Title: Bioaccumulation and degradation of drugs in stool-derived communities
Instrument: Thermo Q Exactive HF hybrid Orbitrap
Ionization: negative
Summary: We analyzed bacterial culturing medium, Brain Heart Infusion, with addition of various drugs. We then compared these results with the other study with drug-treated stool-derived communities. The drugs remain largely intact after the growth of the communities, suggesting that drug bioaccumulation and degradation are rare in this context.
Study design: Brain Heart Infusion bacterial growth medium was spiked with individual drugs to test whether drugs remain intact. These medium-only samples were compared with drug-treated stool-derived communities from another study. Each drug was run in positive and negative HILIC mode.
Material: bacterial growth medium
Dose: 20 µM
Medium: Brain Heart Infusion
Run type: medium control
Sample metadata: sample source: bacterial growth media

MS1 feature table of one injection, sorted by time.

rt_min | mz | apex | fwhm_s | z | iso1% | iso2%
0.81 | 179.038 | 1.7e5 | 6 | - | - | -
0.81 | 439.257 | 1.6e5 | 6 | - | - | -
0.81 | 189.022 | 1.5e5 | 9 | - | - | -
0.82 | 84.950 | 1.4e6 | 6 | - | - | -
0.82 | 229.119 | 1.3e6 | 8 | - | - | -
0.82 | 480.172 | 1.1e6 | 3 | 1 | 29 | -
0.82 | 151.006 | 1.1e6 | 5 | - | - | -
0.82 | 374.144 | 8.9e5 | 4 | 1 | 23 | -
0.82 | 283.130 | 7.9e5 | 6 | - | - | -
0.82 | 331.156 | 7.7e5 | 2 | - | - | -
0.82 | 112.016 | 6.5e5 | 4 | - | - | -
0.82 | 138.055 | 4.0e5 | 13 | - | - | -
0.82 | 257.078 | 3.9e5 | 4 | - | - | -
0.82 | 325.141 | 3.9e5 | 7 | - | - | -
0.82 | 227.089 | 3.6e5 | 3 | - | - | -
0.82 | 424.225 | 3.2e5 | 2 | - | - | -
0.82 | 303.099 | 3.2e5 | 6 | - | - | -
0.82 | 269.151 | 3.1e5 | 3 | - | - | -
0.82 | 413.209 | 2.9e5 | 2 | - | - | -
0.82 | 232.028 | 2.8e5 | 3 | - | - | -
0.82 | 509.210 | 2.5e5 | 3 | - | - | -
0.82 | 228.087 | 2.0e5 | 3 | - | - | -
0.82 | 154.087 | 1.9e5 | 3 | - | - | -
0.82 | 267.010 | 1.8e5 | 14 | - | - | -
0.82 | 304.048 | 1.8e5 | 5 | - | - | -
0.82 | 371.016 | 1.6e5 | 5 | - | - | -
0.82 | 193.054 | 1.5e5 | 4 | - | - | -
0.82 | 144.943 | 1.4e5 | 6 | - | - | -
0.82 | 263.035 | 1.4e5 | 7 | - | - | -
0.82 | 192.023 | 1.3e5 | 10 | - | - | -
0.82 | 216.087 | 1.5e6 | 7 | - | - | -
0.82 | 145.069 | 7.1e5 | 4 | - | - | -
0.82 | 425.209 | 5.9e5 | 5 | - | - | -
0.82 | 194.045 | 4.9e5 | 5 | - | - | -
0.82 | 248.060 | 4.6e5 | 5 | - | - | -
0.82 | 257.067 | 4.5e5 | 7 | - | - | -
0.82 | 256.950 | 3.5e5 | 4 | - | - | -
0.82 | 189.040 | 3.4e5 | 11 | - | - | -
0.82 | 271.167 | 3.0e5 | 3 | - | - | -
0.82 | 410.210 | 2.8e5 | 3 | - | - | -
0.82 | 229.083 | 2.7e5 | 5 | - | - | -
0.82 | 247.109 | 2.7e5 | 4 | - | - | -
0.82 | 149.024 | 2.6e5 | 5 | - | - | -
0.82 | 230.067 | 2.4e5 | 4 | - | - | -
0.82 | 538.294 | 2.3e5 | 2 | - | - | -
0.82 | 372.183 | 2.0e5 | 4 | - | - | -
0.82 | 316.119 | 1.8e5 | 5 | - | - | -
0.82 | 72.774 | 1.7e5 | 3 | - | - | -
0.82 | 172.991 | 1.7e5 | 4 | - | - | -
0.82 | 218.997 | 1.6e5 | 4 | - | - | -
0.82 | 72.775 | 1.5e5 | 3 | - | - | -
0.82 | 242.067 | 1.5e5 | 4 | - | - | -
0.82 | 282.019 | 1.5e5 | 2 | - | - | -
0.82 | 234.044 | 1.5e5 | 2 | - | - | -
0.82 | 372.214 | 1.4e5 | 6 | - | - | -
0.82 | 285.146 | 1.4e5 | 11 | - | - | -
0.82 | 386.194 | 1.4e5 | 5 | - | - | -
0.82 | 128.959 | 1.3e5 | 5 | - | - | -
0.83 | 342.203 | 1.0e6 | 5 | 1 | 19 | -
0.83 | 88.039 | 3.4e5 | 8 | - | - | -
0.83 | 246.991 | 3.3e5 | 3 | - | - | -
0.83 | 226.018 | 2.6e5 | 9 | - | - | -
0.83 | 290.107 | 2.0e5 | 6 | - | - | -
0.83 | 315.922 | 1.8e5 | 5 | - | - | -
0.83 | 215.053 | 1.8e5 | 2 | - | - | -
0.83 | 444.156 | 1.6e5 | 3 | - | - | -
0.83 | 229.937 | 1.3e5 | 9 | - | - | -
0.84 | 231.077 | 9.2e5 | 5 | 1 | 21 | -
0.84 | 425.173 | 6.1e5 | 2 | - | - | -
0.84 | 254.067 | 5.5e5 | 4 | - | - | -
0.84 | 200.056 | 3.6e5 | 3 | - | - | -
0.84 | 148.043 | 3.3e5 | 13 | - | - | -
0.84 | 102.019 | 2.7e5 | 6 | - | - | -
0.84 | 173.926 | 1.8e5 | 6 | - | - | -
0.84 | 321.110 | 1.6e5 | 5 | - | - | -
0.84 | 361.096 | 1.4e5 | 3 | - | - | -
0.84 | 168.030 | 1.4e5 | 5 | - | - | -
0.84 | 389.052 | 5.0e5 | 6 | - | - | -
0.84 | 182.028 | 3.5e5 | 8 | - | - | -
0.84 | 276.112 | 3.4e5 | 10 | - | - | -
0.84 | 217.065 | 2.6e5 | 5 | - | - | -
0.84 | 334.056 | 2.2e5 | 6 | - | - | -
0.84 | 119.036 | 2.0e5 | 3 | - | - | -
0.84 | 432.145 | 2.0e5 | 3 | - | - | -
0.84 | 239.997 | 1.9e5 | 6 | - | - | -
0.84 | 286.177 | 1.9e5 | 2 | - | - | -
0.84 | 297.110 | 1.8e5 | 5 | - | - | -
0.84 | 264.094 | 1.7e5 | 3 | - | - | -
0.84 | 438.165 | 1.5e5 | 7 | - | - | -
0.84 | 155.001 | 1.5e5 | 6 | - | - | -
0.84 | 230.123 | 1.4e5 | 8 | - | - | -
0.84 | 308.081 | 1.4e5 | 4 | - | - | -
0.84 | 453.272 | 1.4e5 | 10 | - | - | -
0.85 | 325.120 | 1.1e6 | 5 | 1 | 22 | -
0.85 | 134.046 | 7.8e5 | 4 | - | - | -
0.85 | 129.019 | 4.9e5 | 3 | - | - | -
0.85 | 253.083 | 4.6e5 | 4 | - | - | -
0.85 | 296.082 | 3.7e5 | 5 | - | - | -
0.85 | 262.097 | 3.3e5 | 5 | - | - | -
0.85 | 75.008 | 3.1e5 | 7 | - | - | -
0.85 | 215.067 | 2.9e5 | 3 | - | - | -
0.85 | 237.088 | 2.7e5 | 3 | - | - | -
0.85 | 298.177 | 2.5e5 | 5 | - | - | -
0.85 | 199.072 | 2.2e5 | 6 | - | - | -
0.85 | 274.130 | 2.2e5 | 8 | - | - | -
0.85 | 135.010 | 2.2e5 | 5 | - | - | -
0.85 | 85.029 | 2.0e5 | 5 | - | - | -
0.85 | 188.073 | 1.6e5 | 3 | - | - | -
0.85 | 359.078 | 1.5e5 | 5 | - | - | -
0.86 | 114.019 | 7.5e5 | 5 | - | - | -
0.86 | 332.059 | 6.6e5 | 5 | - | - | -
0.86 | 194.996 | 5.9e5 | 8 | - | - | -
0.86 | 241.047 | 4.0e5 | 2 | - | - | -
0.86 | 288.109 | 3.2e5 | 6 | - | - | -
0.86 | 243.081 | 3.2e5 | 3 | - | - | -
0.86 | 143.045 | 2.5e5 | 5 | - | - | -
0.86 | 601.159 | 2.3e5 | 4 | - | - | -
0.86 | 89.004 | 1.9e5 | 5 | - | - | -
0.86 | 105.016 | 1.8e5 | 3 | - | - | -
0.87 | 538.210 | 6.8e5 | 3 | 1 | 29 | -
0.87 | 279.057 | 2.7e5 | 6 | - | - | -
0.87 | 301.083 | 2.6e5 | 5 | - | - | -
0.87 | 567.247 | 1.8e5 | 3 | - | - | -
0.87 | 173.002 | 1.5e5 | 9 | - | - | -
0.87 | 154.033 | 1.5e5 | 4 | - | - | -
0.87 | 160.935 | 1.3e5 | 5 | - | - | -
0.87 | 303.131 | 1.3e5 | 5 | - | - | -
0.87 | 272.125 | 9.4e5 | 5 | 1 | 14 | -
0.87 | 143.034 | 6.5e5 | 5 | - | - | -
0.87 | 173.062 | 4.5e5 | 5 | - | - | -
0.87 | 325.045 | 2.3e5 | 5 | - | - | -
0.87 | 104.020 | 1.4e5 | 2 | - | - | -
0.87 | 98.024 | 1.3e5 | 5 | - | - | -
0.88 | 260.104 | 1.2e6 | 6 | 1 | 16 | -
0.88 | 468.247 | 1.2e6 | 4 | 1 | 25 | -
0.88 | 169.061 | 9.8e5 | 5 | 1 | 10 | -
0.88 | 272.104 | 9.8e5 | 6 | 1 | 20 | -
0.88 | 182.045 | 6.2e5 | 8 | - | - | -
0.88 | 241.131 | 2.9e5 | 3 | - | - | -
0.88 | 80.964 | 2.7e5 | 6 | - | - | -
0.88 | 127.039 | 2.5e5 | 9 | - | - | -
0.88 | 168.066 | 2.3e5 | 8 | - | - | -
0.88 | 99.044 | 1.8e5 | 5 | - | - | -
0.89 | 341.044 | 8.3e5 | 4 | 1 | 15 | -
0.89 | 286.141 | 7.9e5 | 6 | 1 | 16 | -
0.89 | 318.110 | 7.6e5 | 6 | 1 | 19 | -
0.89 | 483.212 | 7.0e5 | 4 | 1 | 27 | -
0.89 | 142.050 | 3.7e5 | 12 | - | - | -
0.89 | 181.098 | 3.0e5 | 5 | - | - | -
0.89 | 169.014 | 1.4e5 | 3 | - | - | -
0.89 | 514.231 | 4.2e5 | 5 | - | - | -
0.89 | 355.076 | 3.0e5 | 5 | - | - | -
0.89 | 181.061 | 1.9e5 | 3 | - | - | -
0.89 | 537.166 | 1.7e5 | 3 | - | - | -
0.89 | 242.093 | 1.4e5 | 5 | - | - | -
0.89 | 165.989 | 1.3e5 | 5 | - | - | -
0.90 | 277.060 | 8.1e5 | 6 | - | - | -
0.90 | 277.096 | 4.4e5 | 5 | - | - | -
0.90 | 304.079 | 3.3e5 | 5 | - | - | -
0.90 | 386.157 | 2.6e5 | 7 | - | - | -
0.90 | 204.087 | 2.4e5 | 3 | - | - | -
0.90 | 517.231 | 2.4e5 | 3 | - | - | -
0.90 | 596.331 | 2.0e5 | 4 | - | - | -
0.90 | 502.231 | 1.9e5 | 4 | - | - | -
0.91 | 331.115 | 1.6e6 | 3 | 1 | 14 | -
0.91 | 275.104 | 1.1e6 | 5 | - | - | -
0.91 | 309.109 | 1.0e6 | 5 | - | - | -
0.91 | 482.262 | 7.9e5 | 4 | 1 | 27 | -
0.91 | 505.229 | 7.7e5 | 4 | 1 | 27 | -
0.91 | 263.104 | 6.3e5 | 8 | - | - | -
0.91 | 60.279 | 5.4e5 | 5 | - | - | -
0.91 | 60.280 | 5.1e5 | 5 | - | - | -
0.91 | 242.116 | 4.5e5 | 5 | - | - | -
0.91 | 140.035 | 4.3e5 | 8 | - | - | -
0.91 | 386.114 | 4.3e5 | 2 | - | - | -
0.91 | 171.946 | 3.6e5 | 3 | - | - | -
0.91 | 477.246 | 3.0e5 | 2 | - | - | -
0.91 | 169.098 | 2.7e5 | 4 | - | - | -
0.91 | 122.975 | 2.6e5 | 6 | - | - | -
0.91 | 207.008 | 2.2e5 | 3 | - | - | -
0.91 | 355.207 | 2.1e5 | 9 | - | - | -
0.91 | 340.188 | 1.6e5 | 8 | - | - | -
0.91 | 271.040 | 1.5e5 | 8 | - | - | -
0.91 | 285.029 | 1.5e5 | 2 | - | - | -
0.91 | 145.032 | 1.5e5 | 3 | - | - | -
0.91 | 238.049 | 1.3e5 | 2 | - | - | -
0.91 | 186.040 | 1.0e6 | 8 | - | - | -
0.91 | 219.077 | 6.9e5 | 6 | - | - | -
0.91 | 197.129 | 5.5e5 | 5 | - | - | -
0.91 | 287.125 | 5.4e5 | 10 | - | - | -
0.91 | 385.071 | 5.2e5 | 3 | - | - | -
0.91 | 245.984 | 4.3e5 | 5 | - | - | -
0.91 | 247.100 | 3.9e5 | 5 | - | - | -
0.91 | 276.055 | 2.8e5 | 8 | - | - | -
0.91 | 181.995 | 2.1e5 | 2 | - | - | -
0.91 | 273.092 | 1.9e5 | 5 | - | - | -
0.91 | 175.024 | 1.5e5 | 3 | - | - | -
0.91 | 205.009 | 1.5e5 | 2 | - | - | -
0.91 | 185.045 | 1.5e5 | 5 | - | - | -
0.91 | 141.018 | 1.4e5 | 3 | - | - | -
0.92 | 331.151 | 1.5e6 | 3 | - | - | -
0.92 | 190.076 | 6.7e5 | 2 | - | - | -
0.92 | 159.029 | 6.3e5 | 5 | - | - | -
0.92 | 584.276 | 6.1e5 | 4 | 1 | 43 | -
0.92 | 271.095 | 4.8e5 | 3 | - | - | -
0.92 | 362.136 | 4.3e5 | 2 | - | - | -
0.92 | 135.026 | 4.0e5 | 3 | - | - | -
0.92 | 606.260 | 1.7e5 | 2 | - | - | -
0.92 | 289.012 | 1.4e5 | 2 | - | - | -
0.92 | 206.013 | 1.4e5 | 5 | - | - | -
0.93 | 115.020 | 1.3e6 | 4 | - | - | -
0.93 | 198.077 | 1.2e6 | 5 | - | - | -
0.93 | 181.050 | 1.1e6 | 4 | - | - | -
0.93 | 202.072 | 8.1e5 | 11 | - | - | -
0.93 | 160.061 | 5.6e5 | 4 | - | - | -
0.93 | 157.011 | 4.3e5 | 5 | - | - | -
0.93 | 80.964 | 4.3e5 | 5 | - | - | -
0.93 | 128.071 | 4.0e5 | 7 | - | - | -
0.93 | 229.952 | 3.6e5 | 2 | - | - | -
0.93 | 269.114 | 3.5e5 | 4 | - | - | -
0.93 | 299.079 | 2.7e5 | 6 | - | - | -
0.93 | 172.007 | 1.9e5 | 3 | - | - | -
0.93 | 227.104 | 1.8e5 | 2 | - | - | -
0.93 | 223.109 | 1.8e5 | 7 | - | - | -
0.94 | 173.045 | 1.4e6 | 8 | - | - | -
0.94 | 186.045 | 1.4e6 | 4 | - | - | -
0.94 | 172.061 | 1.4e6 | 7 | - | - | -
0.94 | 201.038 | 1.2e6 | 3 | - | - | -
0.94 | 330.167 | 1.1e6 | 3 | - | - | -
0.94 | 353.135 | 1.0e6 | 4 | - | - | -
0.94 | 232.975 | 1.0e6 | 3 | - | - | -
0.94 | 366.177 | 8.7e5 | 3 | - | - | -
0.94 | 460.231 | 7.8e5 | 2 | - | - | -
0.94 | 316.151 | 6.3e5 | 3 | - | - | -
0.94 | 156.030 | 6.2e5 | 3 | - | - | -
0.94 | 210.016 | 6.1e5 | 6 | - | - | -
0.94 | 244.968 | 5.7e5 | 3 | - | - | -
0.94 | 332.096 | 5.6e5 | 4 | - | - | -
0.94 | 363.141 | 5.1e5 | 3 | - | - | -
0.94 | 99.925 | 4.4e5 | 6 | - | - | -
0.94 | 114.024 | 4.3e5 | 4 | - | - | -
0.94 | 278.981 | 4.3e5 | 2 | - | - | -
0.94 | 79.956 | 4.1e5 | 5 | - | - | -
0.94 | 323.007 | 4.1e5 | 2 | - | - | -
0.94 | 241.010 | 3.7e5 | 12 | - | - | -
0.94 | 72.992 | 3.4e5 | 6 | - | - | -
0.94 | 90.042 | 3.4e5 | 3 | - | - | -
0.94 | 119.034 | 3.2e5 | 4 | - | - | -
0.94 | 256.077 | 3.1e5 | 2 | - | - | -
0.94 | 255.026 | 3.0e5 | 3 | - | - | -
0.94 | 92.995 | 2.9e5 | 6 | - | - | -
0.94 | 144.959 | 2.9e5 | 4 | - | - | -
0.94 | 432.181 | 2.6e5 | 3 | - | - | -
0.94 | 198.023 | 2.4e5 | 7 | - | - | -
0.94 | 337.030 | 2.2e5 | 2 | - | - | -
0.94 | 316.121 | 1.2e6 | 3 | - | - | -
0.94 | 281.099 | 1.0e6 | 3 | - | - | -
0.94 | 263.125 | 6.8e5 | 4 | - | - | -
0.94 | 94.994 | 6.6e5 | 5 | - | - | -
0.94 | 561.261 | 5.8e5 | 5 | - | - | -
0.94 | 308.135 | 5.3e5 | 3 | - | - | -
0.94 | 146.082 | 3.3e5 | 4 | - | - | -
0.94 | 315.125 | 3.2e5 | 3 | - | - | -
0.94 | 341.088 | 2.3e5 | 2 | - | - | -
0.94 | 170.082 | 2.1e5 | 3 | - | - | -
0.95 | 179.056 | 1.4e6 | 3 | - | - | -
0.95 | 87.008 | 1.1e6 | 5 | - | - | -
0.95 | 290.034 | 7.5e5 | 4 | - | - | -
0.95 | 229.033 | 6.5e5 | 3 | - | - | -
0.95 | 302.065 | 5.9e5 | 4 | - | - | -
0.95 | 71.013 | 4.6e5 | 5 | - | - | -
0.96 | 260.970 | 1.2e6 | 4 | - | - | -
0.96 | 254.080 | 9.6e5 | 5 | - | - | -
0.96 | 88.788 | 6.1e5 | 5 | - | - | -
0.96 | 89.260 | 6.0e5 | 5 | - | - | -
0.96 | 152.986 | 3.7e5 | 7 | - | - | -
0.96 | 408.168 | 3.6e5 | 3 | - | - | -
0.96 | 274.120 | 3.4e5 | 4 | - | - | -
0.96 | 223.020 | 3.3e5 | 11 | - | - | -
0.96 | 244.119 | 2.8e5 | 5 | - | - | -
0.96 | 213.124 | 2.1e5 | 6 | - | - | -
0.97 | 354.204 | 1.5e6 | 13 | - | - | -
0.97 | 269.034 | 3.9e5 | 4 | - | - | -
0.97 | 258.008 | 2.8e5 | 8 | - | - | -
0.98 | 392.204 | 7.4e5 | 4 | - | - | -
0.98 | 98.024 | 7.0e5 | 4 | - | - | -
0.98 | 472.230 | 5.5e5 | 5 | - | - | -
0.98 | 390.180 | 4.2e5 | 8 | - | - | -
0.98 | 220.028 | 2.6e5 | 3 | - | - | -
0.98 | 273.002 | 5.1e5 | 5 | - | - | -
0.98 | 211.008 | 4.2e5 | 15 | - | - | -
0.98 | 257.054 | 3.8e5 | 4 | - | - | -
0.98 | 341.088 | 3.3e5 | 6 | - | - | -
0.98 | 276.055 | 2.9e5 | 5 | - | - | -
0.99 | 117.375 | 1.3e6 | 5 | - | - | -
0.99 | 84.950 | 9.0e5 | 14 | - | - | -
0.99 | 232.028 | 4.2e5 | 6 | - | - | -
0.99 | 209.004 | 3.5e5 | 11 | - | - | -
1.00 | 257.947 | 5.1e5 | 6 | - | - | -
1.00 | 209.069 | 4.7e5 | 5 | - | - | -
1.00 | 350.139 | 2.9e5 | 2 | - | - | -
1.00 | 216.944 | 1.3e6 | 6 | - | - | -
1.00 | 409.246 | 1.2e6 | 16 | - | - | -
1.00 | 116.664 | 1.1e6 | 5 | - | - | -
1.00 | 74.032 | 7.9e5 | 5 | - | - | -
1.00 | 231.012 | 7.5e5 | 7 | - | - | -
1.00 | 135.970 | 6.5e5 | 12 | - | - | -
1.00 | 220.065 | 6.5e5 | 10 | - | - | -
1.00 | 516.249 | 5.8e5 | 5 | - | - | -
1.00 | 165.022 | 5.7e5 | 13 | - | - | -
1.00 | 235.046 | 5.7e5 | 4 | - | - | -
1.00 | 355.207 | 3.5e5 | 3 | - | - | -
1.00 | 120.026 | 3.4e5 | 5 | - | - | -
1.00 | 345.039 | 2.7e5 | 4 | - | - | -
1.01 | 347.194 | 6.0e5 | 5 | - | - | -
1.01 | 345.094 | 4.3e5 | 4 | - | - | -
1.01 | 287.957 | 4.2e5 | 2 | - | - | -
1.01 | 182.118 | 3.7e5 | 9 | - | - | -
1.01 | 185.006 | 2.9e5 | 9 | - | - | -
1.01 | 161.081 | 2.7e5 | 5 | - | - | -
1.01 | 263.044 | 2.4e5 | 5 | - | - | -
1.02 | 460.176 | 9.0e5 | 7 | - | - | -
1.02 | 128.931 | 7.1e5 | 7 | - | - | -
1.02 | 103.039 | 2.3e5 | 7 | - | - | -
1.02 | 502.289 | 2.3e5 | 2 | - | - | -
1.02 | 426.244 | 2.8e5 | 7 | - | - | -
1.02 | 80.964 | 2.8e5 | 5 | - | - | -
1.02 | 410.249 | 2.1e5 | 3 | - | - | -
1.03 | 273.017 | 2.4e5 | 42 | - | - | -
1.04 | 274.120 | 4.9e5 | 4 | - | - | -
1.04 | 194.988 | 2.4e5 | 4 | - | - | -
1.04 | 449.204 | 2.2e5 | 4 | - | - | -
1.04 | 143.034 | 1.8e5 | 8 | - | - | -
1.05 | 226.072 | 1.3e6 | 6 | 1 | 12 | -
1.05 | 329.191 | 4.8e5 | 18 | - | - | -
1.05 | 273.073 | 4.2e5 | 7 | - | - | -
1.05 | 337.030 | 1.8e5 | 7 | - | - | -
1.05 | 355.020 | 1.8e5 | 6 | - | - | -
1.05 | 162.982 | 1.4e5 | 6 | - | - | -
1.05 | 399.189 | 6.1e5 | 4 | - | - | -
1.05 | 215.103 | 6.0e5 | 9 | - | - | -
1.05 | 152.035 | 5.1e5 | 7 | - | - | -
1.05 | 365.096 | 4.2e5 | 2 | - | - | -
1.05 | 227.067 | 3.6e5 | 5 | - | - | -
1.05 | 315.120 | 3.4e5 | 5 | - | - | -
1.05 | 92.995 | 2.9e5 | 4 | - | - | -
1.05 | 397.033 | 2.7e5 | 5 | - | - | -
1.05 | 122.975 | 2.2e5 | 10 | - | - | -
1.05 | 231.068 | 1.8e5 | 2 | - | - | -
1.05 | 96.959 | 1.7e5 | 5 | - | - | -
1.05 | 192.023 | 1.5e5 | 8 | - | - | -
1.06 | 425.241 | 1.2e6 | 8 | - | - | -
1.06 | 501.200 | 5.0e5 | 3 | - | - | -
1.06 | 470.172 | 4.6e5 | 4 | - | - | -
1.06 | 305.023 | 2.7e5 | 4 | - | - | -
1.06 | 293.076 | 2.7e5 | 6 | - | - | -
1.06 | 277.184 | 2.1e5 | 5 | - | - | -
1.06 | 157.011 | 2.0e5 | 2 | - | - | -
1.06 | 535.187 | 1.8e5 | 2 | - | - | -
1.06 | 130.992 | 1.8e5 | 8 | - | - | -
1.07 | 244.076 | 1.5e6 | 6 | - | - | -
1.07 | 181.098 | 6.8e5 | 4 | - | - | -
1.07 | 226.085 | 5.3e5 | 5 | - | - | -
1.07 | 113.008 | 2.4e5 | 5 | - | - | -
1.07 | 473.166 | 2.2e5 | 4 | - | - | -
1.07 | 137.035 | 1.9e5 | 5 | - | - | -
1.07 | 295.130 | 1.3e5 | 5 | - | - | -
1.07 | 191.056 | 1.3e5 | 5 | - | - | -
1.07 | 568.245 | 1.1e6 | 5 | 1 | 31 | -
1.07 | 165.066 | 3.7e5 | 5 | - | - | -
1.07 | 453.163 | 1.9e5 | 2 | - | - | -
1.07 | 272.162 | 1.6e5 | 5 | - | - | -
1.08 | 117.043 | 1.0e6 | 3 | - | - | -
1.08 | 325.013 | 3.5e5 | 6 | - | - | -
1.08 | 603.236 | 2.9e5 | 4 | - | - | -
1.08 | 153.066 | 2.1e5 | 5 | - | - | -
1.08 | 261.065 | 2.1e5 | 4 | - | - | -
1.08 | 372.214 | 1.5e5 | 6 | - | - | -
1.08 | 125.035 | 1.3e5 | 4 | - | - | -
1.09 | 227.093 | 5.3e5 | 5 | - | - | -
1.09 | 519.159 | 4.8e5 | 3 | 1 | 28 | -
1.09 | 325.141 | 1.4e5 | 13 | - | - | -
1.09 | 212.104 | 6.4e5 | 7 | - | - | -
1.09 | 193.995 | 2.2e5 | 7 | - | - | -
1.09 | 99.925 | 2.1e5 | 6 | - | - | -
1.09 | 111.008 | 1.8e5 | 3 | - | - | -
1.09 | 214.072 | 1.4e5 | 8 | - | - | -
1.10 | 128.034 | 1.5e6 | 2 | - | - | -
1.10 | 602.233 | 9.5e5 | 4 | - | - | -
1.10 | 148.062 | 8.4e5 | 7 | - | - | -
1.10 | 264.172 | 7.9e5 | 7 | - | - | -
1.10 | 378.126 | 2.5e5 | 7 | - | - | -
1.10 | 295.052 | 1.6e5 | 3 | - | - | -
1.10 | 475.182 | 1.6e5 | 4 | - | - | -
1.10 | 226.108 | 1.6e5 | 6 | - | - | -
1.10 | 279.018 | 1.5e5 | 10 | - | - | -
1.10 | 428.167 | 1.5e5 | 5 | - | - | -
1.11 | 570.261 | 1.0e6 | 4 | 1 | 28 | -
1.11 | 455.215 | 9.5e5 | 4 | 1 | 25 | -
1.11 | 487.187 | 9.1e5 | 4 | 1 | 25 | -
